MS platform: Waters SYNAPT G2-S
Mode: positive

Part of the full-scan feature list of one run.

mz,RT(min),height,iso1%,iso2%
422.8560,18.66,2.8e2,-,-
296.8380,18.66,2.2e2,-,-
524.7475,18.71,4.6e2,-,-
395.7907,18.71,4.5e2,-,-
437.8132,18.71,3.7e2,-,-
234.8634,18.71,3.6e2,-,-
397.8365,18.71,3.3e2,-,-
318.8488,18.71,3.2e2,-,-
475.7997,18.71,2.4e2,-,-
410.7925,18.71,2.2e2,-,-
517.7322,18.71,1.8e2,-,-
556.7219,18.79,2.6e2,-,-
479.7752,18.79,2.5e2,-,-
505.8059,18.79,2.5e2,-,-
486.7612,18.79,2.5e2,-,-
337.8610,18.85,6.5e2,-,-
409.8201,18.85,4.9e2,-,-
484.1148,18.85,4.7e2,-,-
368.8296,18.85,4.1e2,-,-
172.8618,18.85,2.4e2,-,-
508.7506,18.85,2.1e2,-,-
367.8389,18.91,4.8e2,-,-
387.8024,18.91,3.4e2,-,-
429.7663,18.91,3.2e2,-,-
494.7625,18.91,3.1e2,-,-
402.7736,18.91,3.1e2,-,-
278.8333,18.91,2.7e2,-,-
408.8317,18.91,2.2e2,-,-
310.8671,18.99,6.9e2,-,-
391.8188,18.99,4.5e2,-,-
377.8533,18.99,4.2e2,-,-
460.8061,18.99,3.5e2,-,-
364.8220,18.99,3.5e2,-,-
403.8084,18.99,3.3e2,-,-
372.8382,18.99,3.2e2,-,-
415.8080,18.99,3.1e2,-,-
304.8936,18.99,2.7e2,-,-
453.7917,18.99,2.2e2,-,-
697.2378,18.99,2.2e2,-,-
367.8265,19.04,1.0e3,-,-
